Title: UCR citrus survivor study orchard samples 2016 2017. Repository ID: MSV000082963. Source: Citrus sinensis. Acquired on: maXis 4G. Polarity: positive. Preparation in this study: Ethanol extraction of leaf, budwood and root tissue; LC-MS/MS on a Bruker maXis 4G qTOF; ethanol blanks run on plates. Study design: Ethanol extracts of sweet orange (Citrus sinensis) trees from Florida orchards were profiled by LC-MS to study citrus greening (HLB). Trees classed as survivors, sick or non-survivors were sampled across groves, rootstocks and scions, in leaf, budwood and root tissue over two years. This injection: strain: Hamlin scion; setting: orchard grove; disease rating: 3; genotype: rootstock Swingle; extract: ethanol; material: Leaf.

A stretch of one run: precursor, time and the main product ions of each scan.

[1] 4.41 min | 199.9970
peak_mz=101.0435 rel=16; peak_mz=131.0399 rel=14; peak_mz=139.0700 rel=15; peak_mz=150.9920 rel=11; peak_mz=156.9912 rel=14; peak_mz=158.0017 rel=40; peak_mz=158.9701 rel=21; peak_mz=159.9490 rel=12; peak_mz=161.1119 rel=15; peak_mz=175.9750 rel=52; peak_mz=176.0086 rel=36; peak_mz=176.9801 rel=35; peak_mz=177.0513 rel=17; peak_mz=179.0544 rel=17; peak_mz=180.9483 rel=14; peak_mz=182.0729 rel=13; peak_mz=188.9733 rel=11; peak_mz=192.9790 rel=11; peak_mz=194.9918 rel=21; peak_mz=195.9897 rel=16; peak_mz=197.0551 rel=19; peak_mz=199.9963 rel=100

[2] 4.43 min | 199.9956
peak_mz=90.0085 rel=20; peak_mz=131.0714 rel=11; peak_mz=148.0469 rel=19; peak_mz=157.9987 rel=21; peak_mz=158.9656 rel=13; peak_mz=163.1150 rel=13; peak_mz=173.0833 rel=15; peak_mz=174.9731 rel=15; peak_mz=175.9678 rel=27; peak_mz=176.0179 rel=53; peak_mz=176.9778 rel=55; peak_mz=177.9566 rel=18; peak_mz=181.0909 rel=14; peak_mz=181.1185 rel=13; peak_mz=185.0489 rel=12; peak_mz=185.9807 rel=20; peak_mz=187.0245 rel=13; peak_mz=189.9257 rel=15; peak_mz=192.9842 rel=16; peak_mz=194.0521 rel=15; peak_mz=194.9902 rel=13; peak_mz=199.9961 rel=100

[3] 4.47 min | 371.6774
peak_mz=184.0828 rel=4; peak_mz=193.0803 rel=3; peak_mz=194.0732 rel=3; peak_mz=247.9493 rel=3; peak_mz=257.1234 rel=3; peak_mz=257.1891 rel=4; peak_mz=267.9167 rel=3; peak_mz=277.1495 rel=3; peak_mz=293.0684 rel=4; peak_mz=293.1156 rel=3; peak_mz=294.1482 rel=3; peak_mz=321.6581 rel=3; peak_mz=327.6587 rel=5; peak_mz=330.1674 rel=3; peak_mz=340.6624 rel=6; peak_mz=341.1646 rel=3; peak_mz=346.8760 rel=4; peak_mz=349.6617 rel=5; peak_mz=350.1641 rel=4; peak_mz=352.0973 rel=4; peak_mz=354.8941 rel=4; peak_mz=371.6784 rel=100

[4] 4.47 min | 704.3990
peak_mz=120.0836 rel=36; peak_mz=177.0483 rel=18; peak_mz=205.1042 rel=18; peak_mz=221.1290 rel=23; peak_mz=332.1601 rel=17; peak_mz=340.6714 rel=22; peak_mz=391.2403 rel=21; peak_mz=407.1936 rel=15; peak_mz=413.0103 rel=15; peak_mz=418.0885 rel=15; peak_mz=488.0518 rel=15; peak_mz=513.5992 rel=16; peak_mz=515.7351 rel=15; peak_mz=518.7421 rel=18; peak_mz=518.9193 rel=15; peak_mz=533.2367 rel=25; peak_mz=603.9429 rel=20; peak_mz=613.8194 rel=18; peak_mz=663.2512 rel=16; peak_mz=686.3940 rel=34; peak_mz=687.3886 rel=19; peak_mz=704.4067 rel=100

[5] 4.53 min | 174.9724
peak_mz=151.0188 rel=7; peak_mz=154.0149 rel=8; peak_mz=156.9677 rel=25; peak_mz=158.0057 rel=5; peak_mz=174.9727 rel=100

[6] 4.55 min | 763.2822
peak_mz=95.0131 rel=12; peak_mz=105.0186 rel=16; peak_mz=109.0230 rel=19; peak_mz=127.0420 rel=19; peak_mz=161.0607 rel=25; peak_mz=177.0919 rel=12; peak_mz=217.1257 rel=13; peak_mz=231.0508 rel=68; peak_mz=351.1608 rel=14; peak_mz=363.1882 rel=14; peak_mz=365.2157 rel=12; peak_mz=391.1828 rel=12; peak_mz=393.2035 rel=12; peak_mz=411.2126 rel=29; peak_mz=437.1973 rel=34; peak_mz=455.2121 rel=38; peak_mz=469.2195 rel=17; peak_mz=487.2439 rel=13; peak_mz=497.2500 rel=13; peak_mz=515.2302 rel=100; peak_mz=516.2144 rel=28; peak_mz=685.2752 rel=12

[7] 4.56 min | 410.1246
peak_mz=145.0648 rel=41; peak_mz=199.1187 rel=44; peak_mz=201.0021 rel=60; peak_mz=219.0462 rel=47; peak_mz=220.0267 rel=53; peak_mz=263.0020 rel=41; peak_mz=265.0906 rel=44; peak_mz=293.1008 rel=37; peak_mz=299.8999 rel=37; peak_mz=305.0264 rel=51; peak_mz=349.1606 rel=39; peak_mz=352.0697 rel=43; peak_mz=353.1082 rel=47; peak_mz=365.9014 rel=39; peak_mz=367.1401 rel=57; peak_mz=368.8876 rel=60; peak_mz=370.8798 rel=52; peak_mz=379.1414 rel=43; peak_mz=381.0554 rel=100; peak_mz=384.4466 rel=41; peak_mz=388.8934 rel=56; peak_mz=396.0832 rel=40

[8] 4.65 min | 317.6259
peak_mz=165.0654 rel=14; peak_mz=181.0014 rel=14; peak_mz=183.1127 rel=13; peak_mz=202.0798 rel=15; peak_mz=203.0916 rel=19; peak_mz=207.1035 rel=16; peak_mz=215.0983 rel=22; peak_mz=217.0809 rel=13; peak_mz=220.0917 rel=19; peak_mz=221.1033 rel=23; peak_mz=228.0983 rel=17; peak_mz=229.0985 rel=33; peak_mz=234.0912 rel=21; peak_mz=238.1036 rel=48; peak_mz=243.0917 rel=21; peak_mz=252.1006 rel=35; peak_mz=265.0968 rel=13; peak_mz=269.1041 rel=16; peak_mz=274.1004 rel=26; peak_mz=283.1021 rel=100; peak_mz=291.0896 rel=28; peak_mz=295.1110 rel=20

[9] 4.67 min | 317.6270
peak_mz=116.8519 rel=15; peak_mz=123.0135 rel=22; peak_mz=128.0645 rel=26; peak_mz=135.0798 rel=20; peak_mz=144.0197 rel=18; peak_mz=149.0607 rel=22; peak_mz=150.0603 rel=18; peak_mz=161.0600 rel=14; peak_mz=229.0958 rel=15; peak_mz=234.0923 rel=27; peak_mz=238.0986 rel=35; peak_mz=243.0950 rel=42; peak_mz=253.0972 rel=14; peak_mz=265.0888 rel=21; peak_mz=274.0977 rel=23; peak_mz=282.0941 rel=45; peak_mz=283.1048 rel=100; peak_mz=284.1220 rel=16; peak_mz=285.0853 rel=15; peak_mz=291.0851 rel=18; peak_mz=295.1083 rel=21; peak_mz=306.1260 rel=21

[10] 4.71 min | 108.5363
peak_mz=86.0115 rel=52; peak_mz=87.0031 rel=22; peak_mz=99.0193 rel=27; peak_mz=105.0163 rel=100

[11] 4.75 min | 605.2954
peak_mz=107.0870 rel=20; peak_mz=227.1792 rel=17; peak_mz=229.1966 rel=15; peak_mz=254.1531 rel=15; peak_mz=304.3406 rel=17; peak_mz=343.2265 rel=28; peak_mz=345.2432 rel=20; peak_mz=349.1343 rel=21; peak_mz=377.2509 rel=19; peak_mz=405.2357 rel=20; peak_mz=419.2048 rel=30; peak_mz=423.2573 rel=38; peak_mz=435.8309 rel=15; peak_mz=441.2286 rel=17; peak_mz=441.2619 rel=20; peak_mz=447.2406 rel=100; peak_mz=448.2482 rel=58; peak_mz=495.1155 rel=20; peak_mz=522.7834 rel=15; peak_mz=545.2811 rel=42; peak_mz=546.3096 rel=17; peak_mz=561.1733 rel=15

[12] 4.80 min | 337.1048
peak_mz=95.0156 rel=7; peak_mz=207.0868 rel=7; peak_mz=216.0629 rel=8; peak_mz=220.0811 rel=9; peak_mz=244.9886 rel=6; peak_mz=246.0884 rel=7; peak_mz=260.1056 rel=11; peak_mz=263.0944 rel=13; peak_mz=264.0862 rel=8; peak_mz=273.0837 rel=14; peak_mz=282.0950 rel=100; peak_mz=284.8299 rel=12; peak_mz=285.0986 rel=8; peak_mz=286.1177 rel=9; peak_mz=290.1114 rel=15; peak_mz=291.0937 rel=18; peak_mz=292.1214 rel=12; peak_mz=294.0773 rel=8; peak_mz=294.0984 rel=13; peak_mz=294.9189 rel=11; peak_mz=312.9305 rel=7; peak_mz=314.9269 rel=6

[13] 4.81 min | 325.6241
peak_mz=133.1033 rel=39; peak_mz=134.9817 rel=49; peak_mz=155.0849 rel=62; peak_mz=161.0610 rel=41; peak_mz=169.9634 rel=51; peak_mz=183.0788 rel=66; peak_mz=185.0570 rel=59; peak_mz=199.0767 rel=41; peak_mz=201.0265 rel=39; peak_mz=229.9840 rel=38; peak_mz=239.0638 rel=56; peak_mz=254.0903 rel=51; peak_mz=261.9120 rel=39; peak_mz=264.0597 rel=49; peak_mz=267.0745 rel=48; peak_mz=271.1003 rel=100; peak_mz=282.0898 rel=39; peak_mz=283.0981 rel=56; peak_mz=286.8619 rel=42; peak_mz=297.1142 rel=49; peak_mz=302.0995 rel=54; peak_mz=315.1198 rel=56

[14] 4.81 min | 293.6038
peak_mz=126.9695 rel=16; peak_mz=127.0074 rel=14; peak_mz=135.0782 rel=14; peak_mz=137.0598 rel=19; peak_mz=163.0604 rel=19; peak_mz=203.0721 rel=14; peak_mz=210.1175 rel=23; peak_mz=223.0813 rel=20; peak_mz=229.0879 rel=35; peak_mz=243.0821 rel=13; peak_mz=247.0886 rel=14; peak_mz=248.0060 rel=13; peak_mz=251.0668 rel=92; peak_mz=252.9414 rel=12; peak_mz=259.0750 rel=13; peak_mz=272.1981 rel=17; peak_mz=281.8682 rel=11; peak_mz=282.0973 rel=100; peak_mz=283.1147 rel=11; peak_mz=284.0984 rel=19; peak_mz=288.0046 rel=17; peak_mz=291.1028 rel=12

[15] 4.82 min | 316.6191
peak_mz=149.0596 rel=12; peak_mz=150.0617 rel=3; peak_mz=166.0877 rel=3; peak_mz=177.0586 rel=3; peak_mz=181.1011 rel=3; peak_mz=183.0822 rel=3; peak_mz=206.0780 rel=5; peak_mz=215.0807 rel=9; peak_mz=220.0772 rel=4; peak_mz=229.0979 rel=6; peak_mz=243.1070 rel=4; peak_mz=247.0929 rel=3; peak_mz=253.0767 rel=5; peak_mz=271.0653 rel=3; peak_mz=273.0890 rel=7; peak_mz=282.0948 rel=100; peak_mz=284.8145 rel=4; peak_mz=291.1005 rel=5; peak_mz=291.9121 rel=3; peak_mz=294.1033 rel=27; peak_mz=306.1170 rel=4; peak_mz=315.0905 rel=9

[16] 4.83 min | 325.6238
peak_mz=111.0830 rel=32; peak_mz=123.0841 rel=32; peak_mz=158.9809 rel=48; peak_mz=171.1149 rel=36; peak_mz=187.1150 rel=31; peak_mz=191.1052 rel=30; peak_mz=197.0704 rel=43; peak_mz=210.0592 rel=36; peak_mz=214.0745 rel=29; peak_mz=214.1309 rel=31; peak_mz=217.0452 rel=38; peak_mz=227.9643 rel=32; peak_mz=239.0668 rel=39; peak_mz=241.0411 rel=39; peak_mz=253.0521 rel=35; peak_mz=257.0806 rel=38; peak_mz=272.0885 rel=47; peak_mz=282.0988 rel=100; peak_mz=291.0977 rel=32; peak_mz=297.1086 rel=47; peak_mz=302.0978 rel=65; peak_mz=324.1047 rel=56

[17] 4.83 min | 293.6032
peak_mz=95.0144 rel=10; peak_mz=137.0559 rel=8; peak_mz=156.8533 rel=11; peak_mz=173.0614 rel=7; peak_mz=181.0376 rel=8; peak_mz=183.0523 rel=19; peak_mz=191.0801 rel=8; peak_mz=194.0783 rel=8; peak_mz=198.9572 rel=7; peak_mz=203.0604 rel=10; peak_mz=206.0757 rel=10; peak_mz=216.0848 rel=9; peak_mz=230.0941 rel=12; peak_mz=242.0503 rel=9; peak_mz=251.0700 rel=9; peak_mz=252.0690 rel=9; peak_mz=253.0492 rel=8; peak_mz=264.0612 rel=10; peak_mz=269.0824 rel=9; peak_mz=273.0900 rel=8; peak_mz=281.8146 rel=7; peak_mz=282.0960 rel=100

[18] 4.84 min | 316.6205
peak_mz=95.0145 rel=4; peak_mz=97.9911 rel=3; peak_mz=149.0620 rel=8; peak_mz=155.0861 rel=3; peak_mz=197.0774 rel=4; peak_mz=220.0906 rel=3; peak_mz=221.0944 rel=4; peak_mz=223.0708 rel=3; peak_mz=233.0918 rel=3; peak_mz=234.0832 rel=3; peak_mz=251.0932 rel=4; peak_mz=252.0853 rel=3; peak_mz=260.1026 rel=4; peak_mz=273.0616 rel=4; peak_mz=273.0864 rel=9; peak_mz=282.0960 rel=100; peak_mz=282.3199 rel=4; peak_mz=283.0990 rel=4; peak_mz=285.1045 rel=8; peak_mz=294.1014 rel=15; peak_mz=305.1132 rel=11; peak_mz=315.0854 rel=8

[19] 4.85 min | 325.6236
peak_mz=95.0441 rel=29; peak_mz=163.1466 rel=34; peak_mz=165.0693 rel=23; peak_mz=175.0349 rel=23; peak_mz=202.0434 rel=23; peak_mz=211.0725 rel=33; peak_mz=212.0901 rel=23; peak_mz=213.0591 rel=41; peak_mz=223.1111 rel=23; peak_mz=239.0777 rel=31; peak_mz=245.0662 rel=28; peak_mz=248.0844 rel=26; peak_mz=258.9335 rel=27; peak_mz=269.9131 rel=35; peak_mz=271.0958 rel=45; peak_mz=272.1006 rel=26; peak_mz=282.0886 rel=35; peak_mz=285.1156 rel=68; peak_mz=294.1601 rel=31; peak_mz=297.1202 rel=64; peak_mz=302.0911 rel=100; peak_mz=303.1010 rel=52

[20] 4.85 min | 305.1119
peak_mz=95.0122 rel=22; peak_mz=107.9087 rel=14; peak_mz=131.0874 rel=11; peak_mz=145.0633 rel=12; peak_mz=147.0762 rel=14; peak_mz=148.1961 rel=15; peak_mz=163.0446 rel=13; peak_mz=178.0705 rel=11; peak_mz=181.1029 rel=11; peak_mz=183.0361 rel=11; peak_mz=186.0844 rel=11; peak_mz=220.9147 rel=10; peak_mz=229.0447 rel=11; peak_mz=238.0892 rel=15; peak_mz=238.9483 rel=15; peak_mz=241.1186 rel=13; peak_mz=248.0816 rel=12; peak_mz=259.0939 rel=20; peak_mz=260.0655 rel=12; peak_mz=282.0973 rel=100; peak_mz=294.1058 rel=20; peak_mz=297.9473 rel=14

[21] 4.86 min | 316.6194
peak_mz=95.0512 rel=9; peak_mz=105.0338 rel=8; peak_mz=149.0586 rel=47; peak_mz=169.1013 rel=8; peak_mz=193.1065 rel=9; peak_mz=197.0480 rel=10; peak_mz=198.0842 rel=8; peak_mz=207.0853 rel=9; peak_mz=215.0843 rel=17; peak_mz=229.0880 rel=12; peak_mz=235.1207 rel=8; peak_mz=253.9415 rel=9; peak_mz=260.0963 rel=20; peak_mz=273.0854 rel=9; peak_mz=282.0176 rel=7; peak_mz=282.0949 rel=100; peak_mz=285.1107 rel=8; peak_mz=291.0996 rel=7; peak_mz=294.1013 rel=24; peak_mz=296.1107 rel=11; peak_mz=305.1130 rel=8; peak_mz=315.0917 rel=22

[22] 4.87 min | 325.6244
peak_mz=86.0979 rel=53; peak_mz=109.1060 rel=55; peak_mz=128.0582 rel=55; peak_mz=131.0536 rel=57; peak_mz=136.0603 rel=72; peak_mz=150.0781 rel=87; peak_mz=201.0647 rel=74; peak_mz=207.0950 rel=79; peak_mz=222.8805 rel=62; peak_mz=227.0630 rel=72; peak_mz=236.0802 rel=60; peak_mz=239.0811 rel=72; peak_mz=243.0497 rel=60; peak_mz=243.1027 rel=100; peak_mz=253.0886 rel=85; peak_mz=260.0042 rel=68; peak_mz=282.1008 rel=98; peak_mz=296.9495 rel=72; peak_mz=301.9055 rel=83; peak_mz=303.1046 rel=62; peak_mz=303.1299 rel=57; peak_mz=324.0827 rel=64

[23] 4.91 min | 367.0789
peak_mz=105.0320 rel=4; peak_mz=211.0839 rel=4; peak_mz=228.0601 rel=4; peak_mz=251.9014 rel=3; peak_mz=253.9680 rel=4; peak_mz=272.8880 rel=4; peak_mz=278.2737 rel=4; peak_mz=295.1204 rel=5; peak_mz=296.1336 rel=7; peak_mz=319.1660 rel=4; peak_mz=329.0570 rel=4; peak_mz=333.1590 rel=4; peak_mz=345.1845 rel=5; peak_mz=349.0922 rel=6; peak_mz=351.4130 rel=4; peak_mz=352.0540 rel=4; peak_mz=354.8882 rel=5; peak_mz=357.1546 rel=4; peak_mz=365.0855 rel=10; peak_mz=365.1332 rel=4; peak_mz=365.1645 rel=6; peak_mz=367.0823 rel=100

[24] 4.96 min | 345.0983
peak_mz=95.0816 rel=3; peak_mz=153.0227 rel=5; peak_mz=169.0092 rel=5; peak_mz=205.0937 rel=5; peak_mz=214.9600 rel=3; peak_mz=228.9319 rel=4; peak_mz=269.0451 rel=8; peak_mz=276.9557 rel=3; peak_mz=283.0782 rel=4; peak_mz=284.0298 rel=3; peak_mz=284.0678 rel=10; peak_mz=290.8866 rel=3; peak_mz=294.8979 rel=3; peak_mz=297.0376 rel=4; peak_mz=298.2439 rel=5; peak_mz=312.0676 rel=5; peak_mz=313.0767 rel=10; peak_mz=324.0186 rel=4; peak_mz=330.0741 rel=22; peak_mz=331.0635 rel=4; peak_mz=343.1252 rel=19; peak_mz=345.1003 rel=100

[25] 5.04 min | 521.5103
peak_mz=103.0342 rel=16; peak_mz=135.0796 rel=17; peak_mz=156.0335 rel=14; peak_mz=159.0435 rel=15; peak_mz=161.9632 rel=13; peak_mz=421.1845 rel=17; peak_mz=430.4012 rel=15; peak_mz=443.0021 rel=20; peak_mz=447.3498 rel=15; peak_mz=454.8163 rel=14; peak_mz=470.2939 rel=16; peak_mz=475.4796 rel=16; peak_mz=481.2884 rel=15; peak_mz=498.4978 rel=100; peak_mz=498.7686 rel=14; peak_mz=499.2321 rel=15; peak_mz=507.4045 rel=15; peak_mz=507.4948 rel=79; peak_mz=507.5739 rel=15; peak_mz=508.0032 rel=24; peak_mz=510.0089 rel=31; peak_mz=518.9956 rel=15

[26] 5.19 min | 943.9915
peak_mz=229.0526 rel=9; peak_mz=252.0962 rel=9; peak_mz=303.0359 rel=11; peak_mz=360.1686 rel=9; peak_mz=472.7611 rel=10; peak_mz=521.4666 rel=11; peak_mz=550.7764 rel=15; peak_mz=562.8052 rel=9; peak_mz=569.2015 rel=10; peak_mz=580.6786 rel=11; peak_mz=659.7607 rel=14; peak_mz=698.6840 rel=10; peak_mz=705.6838 rel=10; peak_mz=728.1406 rel=9; peak_mz=800.9327 rel=16; peak_mz=848.3921 rel=9; peak_mz=892.1277 rel=11; peak_mz=901.2767 rel=10; peak_mz=930.3281 rel=9; peak_mz=931.3373 rel=9; peak_mz=934.7825 rel=10; peak_mz=943.9935 rel=100

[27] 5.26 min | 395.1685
peak_mz=81.0673 rel=2; peak_mz=111.0421 rel=2; peak_mz=123.0780 rel=3; peak_mz=151.0756 rel=3; peak_mz=170.9627 rel=2; peak_mz=183.0290 rel=2; peak_mz=201.0852 rel=3; peak_mz=227.9554 rel=3; peak_mz=248.9387 rel=2; peak_mz=289.8967 rel=3; peak_mz=293.1129 rel=2; peak_mz=300.0963 rel=3; peak_mz=327.8767 rel=3; peak_mz=350.9478 rel=3; peak_mz=358.8397 rel=2; peak_mz=367.0414 rel=5; peak_mz=369.0262 rel=3; peak_mz=374.9239 rel=4; peak_mz=383.0770 rel=3; peak_mz=387.1786 rel=3; peak_mz=393.1543 rel=3; peak_mz=395.1715 rel=100

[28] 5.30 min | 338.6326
peak_mz=98.9746 rel=76; peak_mz=116.9848 rel=48; peak_mz=134.9978 rel=53; peak_mz=135.0807 rel=51; peak_mz=140.0075 rel=23; peak_mz=145.0668 rel=32; peak_mz=153.0105 rel=30; peak_mz=158.0125 rel=76; peak_mz=167.0881 rel=20; peak_mz=176.0238 rel=42; peak_mz=216.1141 rel=63; peak_mz=221.0945 rel=19; peak_mz=222.0882 rel=17; peak_mz=234.0915 rel=75; peak_mz=243.0969 rel=64; peak_mz=250.1044 rel=31; peak_mz=252.1010 rel=49; peak_mz=264.1068 rel=36; peak_mz=265.0938 rel=19; peak_mz=273.1012 rel=37; peak_mz=282.1104 rel=17; peak_mz=337.1044 rel=100

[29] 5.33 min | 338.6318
peak_mz=98.9774 rel=37; peak_mz=116.9883 rel=35; peak_mz=135.0782 rel=17; peak_mz=153.0119 rel=30; peak_mz=155.0577 rel=16; peak_mz=158.0207 rel=23; peak_mz=176.0277 rel=37; peak_mz=189.1339 rel=20; peak_mz=191.0835 rel=19; peak_mz=216.1155 rel=47; peak_mz=221.0973 rel=18; peak_mz=224.0837 rel=16; peak_mz=225.0837 rel=26; peak_mz=228.0903 rel=16; peak_mz=229.1045 rel=21; peak_mz=230.1080 rel=25; peak_mz=234.0946 rel=32; peak_mz=243.1021 rel=32; peak_mz=250.1015 rel=16; peak_mz=252.1032 rel=19; peak_mz=264.0963 rel=16; peak_mz=337.1042 rel=100

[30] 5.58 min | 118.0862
peak_mz=118.0856 rel=100; peak_mz=118.1270 rel=16
